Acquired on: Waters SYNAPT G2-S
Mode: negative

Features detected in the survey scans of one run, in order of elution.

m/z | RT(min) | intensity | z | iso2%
251.165 | 13.35 | 2.0e2 | - | -
210.040 | 13.35 | 1.7e2 | - | -
354.216 | 13.40 | 2.5e2 | - | -
310.149 | 13.40 | 2.0e2 | - | -
599.382 | 13.45 | 2.8e2 | - | -
211.133 | 13.45 | 2.6e2 | - | -
327.127 | 13.45 | 2.5e2 | - | -
410.161 | 13.45 | 2.2e2 | - | -
489.276 | 13.45 | 2.0e2 | - | -
712.607 | 13.50 | 2.7e2 | - | -
395.315 | 13.50 | 2.6e2 | - | -
323.157 | 13.50 | 2.6e2 | - | -
383.144 | 13.50 | 2.5e2 | - | -
298.246 | 13.50 | 1.8e2 | - | -
209.083 | 13.50 | 1.8e2 | - | -
279.126 | 13.58 | 2.8e2 | - | -
627.411 | 13.58 | 2.6e2 | - | -
365.236 | 13.58 | 2.5e2 | - | -
179.038 | 13.58 | 2.0e2 | - | -
469.284 | 13.58 | 2.0e2 | - | -
481.332 | 13.63 | 2.7e2 | - | -
309.207 | 13.63 | 2.7e2 | - | -
339.254 | 13.63 | 2.6e2 | - | -
380.272 | 13.63 | 2.6e2 | - | -
817.510 | 13.63 | 2.5e2 | - | -
405.268 | 13.63 | 2.5e2 | - | -
459.327 | 13.63 | 2.4e2 | - | -
305.178 | 13.63 | 2.4e2 | - | -
272.232 | 13.63 | 2.4e2 | - | -
433.334 | 13.63 | 2.3e2 | - | -
298.957 | 13.63 | 2.3e2 | - | -
258.052 | 13.63 | 2.2e2 | - | -
160.976 | 13.63 | 2.0e2 | - | -
267.233 | 13.68 | 2.6e2 | - | -
641.428 | 13.68 | 2.6e2 | - | -
603.465 | 13.68 | 2.5e2 | - | -
208.987 | 13.68 | 2.4e2 | - | -
144.924 | 13.68 | 2.4e2 | - | -
377.163 | 13.68 | 2.4e2 | - | -
569.303 | 13.68 | 2.2e2 | - | -
517.194 | 13.68 | 2.1e2 | - | -
229.144 | 13.68 | 2.0e2 | - | -
349.241 | 13.68 | 2.0e2 | - | -
586.363 | 13.68 | 1.8e2 | - | -
429.286 | 13.73 | 2.7e2 | - | -
365.201 | 13.73 | 2.6e2 | - | -
777.524 | 13.73 | 2.6e2 | - | -
458.321 | 13.73 | 2.6e2 | - | -
311.295 | 13.73 | 2.6e2 | - | -
201.113 | 13.73 | 2.5e2 | - | -
478.330 | 13.73 | 2.5e2 | - | -
337.167 | 13.73 | 2.4e2 | - | -
401.124 | 13.73 | 2.4e2 | - | -
293.212 | 13.73 | 2.4e2 | - | -
753.551 | 13.73 | 2.2e2 | - | -
626.572 | 13.78 | 2.7e2 | - | -
323.167 | 13.78 | 2.7e2 | - | -
165.021 | 13.78 | 2.7e2 | - | -
355.250 | 13.78 | 2.4e2 | - | -
369.175 | 13.78 | 2.3e2 | - | -
694.535 | 13.78 | 2.2e2 | - | -
215.166 | 13.83 | 2.6e2 | - | -
537.489 | 13.83 | 2.5e2 | - | -
178.948 | 13.83 | 2.4e2 | - | -
641.458 | 13.83 | 2.3e2 | - | -
1175.782 | 13.83 | 2.3e2 | - | -
951.679 | 13.83 | 2.3e2 | - | -
717.532 | 13.83 | 2.2e2 | - | -
251.131 | 13.83 | 2.2e2 | - | -
553.499 | 13.83 | 2.1e2 | - | -
360.974 | 13.83 | 2.1e2 | - | -
351.184 | 13.88 | 2.6e2 | - | -
588.477 | 13.88 | 2.6e2 | - | -
481.298 | 13.88 | 2.4e2 | - | -
749.594 | 13.93 | 2.6e2 | - | -
690.580 | 13.93 | 2.6e2 | - | -
171.103 | 13.93 | 2.4e2 | - | -
503.341 | 13.93 | 2.4e2 | - | -
136.862 | 13.93 | 2.2e2 | - | -
249.964 | 13.93 | 2.1e2 | - | -
654.503 | 13.98 | 2.5e2 | - | -
237.078 | 13.98 | 2.0e2 | - | -
778.537 | 13.98 | 1.9e2 | - | -
493.463 | 14.06 | 2.2e2 | - | -
166.925 | 14.06 | 2.1e2 | - | -
750.537 | 14.11 | 2.7e2 | - | -
686.428 | 14.11 | 2.5e2 | - | -
582.510 | 14.11 | 2.5e2 | - | -
954.651 | 14.16 | 2.6e2 | - | -
837.624 | 14.16 | 2.0e2 | - | -
113.926 | 14.21 | 2.7e2 | - | -
561.488 | 14.21 | 2.6e2 | - | -
279.125 | 14.21 | 2.4e2 | - | -
706.592 | 14.26 | 2.8e2 | - | -
707.548 | 14.26 | 2.6e2 | - | -
708.614 | 14.31 | 2.7e2 | - | -
401.122 | 14.31 | 2.5e2 | - | -
753.549 | 14.31 | 2.4e2 | - | -
773.596 | 14.36 | 2.4e2 | - | -
791.611 | 14.42 | 2.7e2 | - | -
269.176 | 14.42 | 2.5e2 | - | -
209.082 | 14.42 | 2.3e2 | - | -
223.134 | 14.47 | 2.7e2 | - | -
717.571 | 14.47 | 2.7e2 | - | -
653.585 | 14.47 | 2.5e2 | - | -
339.254 | 14.47 | 2.3e2 | - | -
698.593 | 14.54 | 2.6e2 | - | -
442.894 | 14.54 | 2.3e2 | - | -
162.983 | 14.54 | 2.2e2 | - | -
323.160 | 14.54 | 2.2e2 | - | -
228.160 | 14.54 | 2.1e2 | - | -
226.801 | 14.59 | 2.4e2 | - | -
967.663 | 14.59 | 2.2e2 | - | -
297.170 | 14.65 | 2.4e2 | - | -
377.161 | 14.65 | 2.2e2 | - | -
243.179 | 14.70 | 2.2e2 | - | -
251.166 | 14.75 | 2.5e2 | - | -
200.964 | 14.80 | 2.8e2 | - | -
227.165 | 14.80 | 2.4e2 | - | -
394.174 | 14.85 | 2.4e2 | - | -
367.216 | 14.95 | 2.6e2 | - | -
287.186 | 14.95 | 2.5e2 | - | -
274.961 | 14.95 | 2.5e2 | - | -
337.182 | 14.95 | 2.4e2 | - | -
241.047 | 15.03 | 2.7e2 | - | -
146.985 | 15.03 | 2.6e2 | - | -
178.950 | 15.03 | 2.3e2 | - | -
1057.795 | 15.03 | 2.2e2 | - | -
290.141 | 15.08 | 2.0e2 | - | -
948.825 | 15.13 | 2.6e2 | - | -
273.963 | 15.13 | 2.5e2 | - | -
266.006 | 15.13 | 2.4e2 | - | -
223.098 | 15.23 | 2.6e2 | - | -
225.150 | 15.28 | 2.5e2 | - | -
397.159 | 15.28 | 2.5e2 | - | -
809.625 | 15.28 | 2.2e2 | - | -
290.062 | 15.28 | 2.0e2 | - | -
113.927 | 15.33 | 2.7e2 | - | -
612.315 | 15.33 | 2.7e2 | - | -
323.153 | 15.33 | 2.0e2 | - | -
873.611 | 15.38 | 2.8e2 | - | -
425.258 | 15.38 | 2.7e2 | - | -
365.236 | 15.43 | 2.4e2 | - | -
281.140 | 15.51 | 2.5e2 | - | -
824.738 | 15.51 | 2.4e2 | - | -
801.692 | 15.51 | 2.4e2 | - | -
215.166 | 15.51 | 2.3e2 | - | -
171.066 | 15.56 | 2.7e2 | - | -
382.177 | 15.61 | 2.6e2 | - | -
806.721 | 15.61 | 2.5e2 | - | -
264.934 | 15.61 | 2.3e2 | - | -
333.208 | 15.61 | 2.2e2 | - | -
761.619 | 15.66 | 2.7e2 | - | -
267.124 | 15.66 | 2.6e2 | - | -
278.141 | 15.66 | 2.3e2 | - | -
517.391 | 15.66 | 2.0e2 | - | -
241.108 | 15.66 | 2.0e2 | - | -
178.978 | 15.76 | 2.8e2 | - | -
441.253 | 15.76 | 2.7e2 | - | -
792.493 | 15.76 | 2.6e2 | - | -
238.072 | 15.76 | 2.6e2 | - | -
913.610 | 15.76 | 2.6e2 | - | -
179.036 | 15.81 | 2.6e2 | - | -
352.287 | 15.81 | 2.2e2 | - | -
214.052 | 15.81 | 2.0e2 | - | -
210.077 | 15.81 | 2.0e2 | - | -
492.356 | 15.86 | 2.5e2 | - | -
287.222 | 15.86 | 2.4e2 | - | -
171.048 | 15.86 | 2.3e2 | - | -
797.595 | 15.91 | 2.5e2 | - | -
313.177 | 15.99 | 2.6e2 | - | -
834.659 | 15.99 | 2.6e2 | - | -
143.988 | 15.99 | 2.3e2 | - | -
224.129 | 16.04 | 2.2e2 | - | -
461.159 | 16.09 | 2.6e2 | - | -
397.160 | 16.09 | 2.6e2 | - | -
475.175 | 16.09 | 2.5e2 | - | -
286.143 | 16.09 | 2.4e2 | - | -
152.035 | 16.09 | 2.4e2 | - | -
344.961 | 16.14 | 2.7e2 | - | -
209.082 | 16.14 | 2.6e2 | - | -
323.152 | 16.19 | 2.7e2 | - | -
215.128 | 16.19 | 2.1e2 | - | -
291.080 | 16.24 | 2.4e2 | - | -
425.363 | 16.29 | 2.6e2 | - | -
257.042 | 16.29 | 2.5e2 | - | -
239.092 | 16.34 | 2.6e2 | - | -
283.154 | 16.34 | 2.5e2 | - | -
612.313 | 16.34 | 2.3e2 | - | -
336.229 | 16.40 | 2.7e2 | - | -
980.680 | 16.40 | 2.6e2 | - | -
329.234 | 16.40 | 2.4e2 | - | -
329.934 | 16.40 | 2.2e2 | - | -
228.161 | 16.47 | 2.4e2 | - | -
736.480 | 16.47 | 2.3e2 | - | -
308.155 | 16.52 | 2.6e2 | - | -
295.134 | 16.52 | 2.4e2 | - | -
223.099 | 16.52 | 2.3e2 | - | -
659.403 | 16.57 | 2.8e2 | - | -
223.008 | 16.57 | 2.6e2 | - | -
616.354 | 16.57 | 2.6e2 | - | -
475.158 | 16.57 | 2.5e2 | - | -
612.394 | 16.57 | 2.4e2 | - | -
240.134 | 16.57 | 2.3e2 | - | -
497.333 | 16.63 | 2.7e2 | - | -
712.644 | 16.63 | 2.6e2 | - | -
263.131 | 16.63 | 2.5e2 | - | -
189.057 | 16.63 | 2.2e2 | - | -
683.423 | 16.63 | 2.0e2 | - | -
248.166 | 16.68 | 2.6e2 | - | -
174.002 | 16.68 | 2.5e2 | - | -
298.887 | 16.68 | 2.3e2 | - | -
355.286 | 16.68 | 2.2e2 | - | -
180.077 | 16.73 | 2.3e2 | - | -
325.145 | 16.78 | 2.7e2 | - | -
937.631 | 16.78 | 2.7e2 | - | -
363.221 | 16.78 | 2.4e2 | - | -
227.072 | 16.78 | 2.3e2 | - | -
178.098 | 16.78 | 2.3e2 | - | -
545.317 | 16.78 | 2.2e2 | - | -
273.012 | 16.78 | 2.1e2 | - | -
353.217 | 16.83 | 2.7e2 | - | -
209.103 | 16.83 | 2.6e2 | - | -
285.132 | 16.83 | 2.5e2 | - | -
207.104 | 16.83 | 2.3e2 | - | -
185.911 | 16.83 | 2.3e2 | - | -
323.223 | 16.83 | 2.3e2 | - | -
185.082 | 16.83 | 2.2e2 | - | -
301.165 | 16.88 | 2.6e2 | - | -
569.337 | 16.88 | 2.5e2 | - | -
499.365 | 16.88 | 2.5e2 | - | -
245.085 | 16.88 | 2.2e2 | - | -
323.150 | 16.96 | 2.6e2 | - | -
258.052 | 16.96 | 2.6e2 | - | -
208.987 | 16.96 | 2.6e2 | - | -
222.840 | 16.96 | 2.4e2 | - | -
247.170 | 17.01 | 2.4e2 | - | -
519.371 | 17.01 | 2.3e2 | - | -
465.172 | 17.06 | 2.7e2 | - | -
365.235 | 17.06 | 2.3e2 | - | -
341.143 | 17.06 | 2.2e2 | - | -
598.505 | 17.06 | 2.2e2 | - | -
293.141 | 17.11 | 2.7e2 | - | -
367.215 | 17.11 | 2.4e2 | - | -
130.992 | 17.11 | 2.2e2 | - | -
728.638 | 17.11 | 2.1e2 | - | -
282.956 | 17.16 | 2.4e2 | - | -
183.010 | 17.16 | 2.3e2 | - | -
278.140 | 17.16 | 2.2e2 | - | -
835.617 | 17.16 | 2.1e2 | - | -
210.077 | 17.21 | 2.6e2 | - | -
345.136 | 17.21 | 2.5e2 | - | -
269.249 | 17.21 | 2.3e2 | - | -
167.035 | 17.21 | 2.3e2 | - | -
313.202 | 17.26 | 2.8e2 | - | -
432.194 | 17.26 | 2.5e2 | - | -
287.150 | 17.26 | 2.2e2 | - | -
732.530 | 17.31 | 2.6e2 | - | -
171.048 | 17.31 | 2.6e2 | - | -
224.129 | 17.31 | 2.6e2 | - | -
243.160 | 17.31 | 2.5e2 | - | -
612.314 | 17.36 | 2.5e2 | - | -
145.050 | 17.36 | 2.2e2 | - | -
299.149 | 17.36 | 2.2e2 | - | -
84.939 | 17.44 | 2.7e2 | - | -
463.309 | 17.44 | 2.7e2 | - | -
238.073 | 17.44 | 2.3e2 | - | -
329.195 | 17.44 | 2.2e2 | - | -
365.197 | 17.44 | 2.0e2 | - | -
942.643 | 17.49 | 2.6e2 | - | -
290.141 | 17.49 | 2.6e2 | - | -
329.234 | 17.49 | 2.4e2 | - | -
215.130 | 17.49 | 2.0e2 | - | -
792.492 | 17.54 | 2.7e2 | - | -
298.129 | 17.54 | 2.2e2 | - | -
280.967 | 17.54 | 2.2e2 | - | -
461.159 | 17.59 | 2.6e2 | - | -
341.158 | 17.59 | 2.4e2 | - | -
310.149 | 17.64 | 2.8e2 | - | -
181.000 | 17.64 | 2.7e2 | - | -
399.274 | 17.64 | 2.7e2 | - | -
363.221 | 17.64 | 2.5e2 | - | -
387.114 | 17.64 | 2.4e2 | - | -
141.002 | 17.64 | 2.4e2 | - | -
398.231 | 17.64 | 2.3e2 | - | -
325.148 | 17.64 | 2.1e2 | - | -
966.660 | 17.69 | 2.6e2 | - | -
547.179 | 17.69 | 2.2e2 | - | -
215.037 | 17.74 | 2.7e2 | - | -
287.222 | 17.74 | 2.7e2 | - | -
1104.883 | 17.74 | 2.5e2 | - | -
696.549 | 17.74 | 2.5e2 | - | -
214.019 | 17.74 | 2.3e2 | - | -
640.452 | 17.79 | 2.5e2 | - | -
241.108 | 17.79 | 2.2e2 | - | -
278.141 | 17.84 | 2.6e2 | - | -
519.370 | 17.84 | 2.4e2 | - | -
213.056 | 17.84 | 2.3e2 | - | -
616.352 | 17.84 | 2.0e2 | - | -
136.863 | 17.92 | 2.7e2 | - | -
638.591 | 17.92 | 2.5e2 | - | -
516.334 | 17.97 | 2.2e2 | - | -
113.989 | 17.97 | 2.1e2 | - | -
300.262 | 17.97 | 1.7e2 | - | -
323.164 | 18.02 | 2.6e2 | - | -
325.146 | 18.02 | 2.6e2 | - | -
468.896 | 18.02 | 2.5e2 | - | -
381.374 | 18.02 | 2.5e2 | - | -
536.885 | 18.02 | 2.2e2 | - | -
397.369 | 18.02 | 2.1e2 | - | -
179.000 | 18.02 | 1.9e2 | - | -
363.221 | 18.07 | 2.7e2 | - | -
251.130 | 18.07 | 2.6e2 | - | -
68.996 | 18.07 | 2.2e2 | - | -
282.252 | 18.07 | 2.1e2 | - | -
251.018 | 18.07 | 2.1e2 | - | -
265.181 | 18.12 | 2.6e2 | - | -
319.228 | 18.12 | 2.6e2 | - | -
365.150 | 18.12 | 2.4e2 | - | -
216.937 | 18.12 | 2.3e2 | - | -
247.171 | 18.12 | 2.1e2 | - | -
493.152 | 18.12 | 2.1e2 | - | -
161.003 | 18.12 | 1.9e2 | - | -
529.427 | 18.17 | 2.7e2 | - | -
275.962 | 18.17 | 2.7e2 | - | -
251.165 | 18.17 | 2.2e2 | - | -
510.148 | 18.17 | 2.1e2 | - | -
285.134 | 18.22 | 2.7e2 | - | -
293.141 | 18.22 | 2.3e2 | - | -
199.097 | 18.22 | 1.6e2 | - | -
329.933 | 18.27 | 2.6e2 | - | -
234.151 | 18.27 | 2.5e2 | - | -
195.027 | 18.27 | 2.4e2 | - | -
568.838 | 18.27 | 2.1e2 | - | -
381.194 | 18.27 | 2.1e2 | - | -
365.235 | 18.33 | 2.7e2 | - | -
232.932 | 18.33 | 2.6e2 | - | -
549.176 | 18.33 | 2.4e2 | - | -
792.496 | 18.33 | 2.2e2 | - | -
471.159 | 18.33 | 2.2e2 | - | -
338.208 | 18.33 | 2.1e2 | - | -
429.286 | 18.33 | 1.9e2 | - | -
211.134 | 18.40 | 2.7e2 | - | -
321.005 | 18.40 | 2.4e2 | - | -
362.197 | 18.40 | 2.3e2 | - | -
527.314 | 18.40 | 2.3e2 | - | -
313.202 | 18.40 | 2.1e2 | - | -
295.134 | 18.45 | 2.7e2 | - | -
492.361 | 18.45 | 2.6e2 | - | -
290.062 | 18.45 | 2.4e2 | - | -
667.516 | 18.50 | 2.8e2 | - | -
598.507 | 18.50 | 2.6e2 | - | -
345.137 | 18.50 | 2.4e2 | - | -
740.676 | 18.50 | 1.9e2 | - | -
211.060 | 18.50 | 1.8e2 | - | -
214.144 | 18.56 | 2.6e2 | - | -
544.312 | 18.56 | 2.6e2 | - | -
135.046 | 18.56 | 2.3e2 | - | -
290.142 | 18.56 | 2.3e2 | - | -
453.395 | 18.56 | 2.2e2 | - | -
92.928 | 18.56 | 2.0e2 | - | -
351.137 | 18.56 | 1.9e2 | - | -
610.561 | 18.61 | 2.6e2 | - | -
278.147 | 18.61 | 2.5e2 | - | -
331.122 | 18.61 | 2.4e2 | - | -
283.228 | 18.61 | 2.3e2 | - | -
505.354 | 18.61 | 2.3e2 | - | -
640.452 | 18.61 | 2.1e2 | - | -
383.143 | 18.66 | 2.3e2 | - | -
239.069 | 18.66 | 2.2e2 | - | -
638.592 | 18.66 | 2.2e2 | - | -
180.077 | 18.66 | 1.9e2 | - | -
323.150 | 18.66 | 1.7e2 | - | -
172.942 | 18.71 | 2.8e2 | - | -
879.666 | 18.71 | 2.7e2 | - | -
179.035 | 18.71 | 2.3e2 | - | -
381.374 | 18.71 | 2.2e2 | - | -
463.308 | 18.71 | 2.1e2 | - | -
117.928 | 18.76 | 2.6e2 | - | -
143.952 | 18.76 | 2.3e2 | - | -
237.149 | 18.76 | 2.3e2 | - | -
341.269 | 18.76 | 2.1e2 | - | -
475.173 | 18.76 | 2.0e2 | - | -
351.137 | 18.76 | 1.9e2 | - | -
308.158 | 18.81 | 2.6e2 | - | -
445.147 | 18.81 | 1.9e2 | - | -
439.379 | 18.81 | 1.9e2 | - | -
533.291 | 18.81 | 1.6e2 | - | -
327.217 | 18.89 | 2.5e2 | - | -
293.214 | 18.89 | 2.1e2 | - | -
266.006 | 18.94 | 2.7e2 | - | -
177.860 | 18.94 | 2.7e2 | - | -
178.858 | 18.94 | 2.5e2 | - | -
222.840 | 18.94 | 2.5e2 | - | -
223.098 | 18.94 | 2.4e2 | - | -
355.250 | 18.94 | 2.4e2 | - | -
411.385 | 18.94 | 2.4e2 | - | -
471.161 | 18.94 | 2.3e2 | - | -
354.203 | 18.94 | 2.1e2 | - | -
585.365 | 18.94 | 2.1e2 | - | -
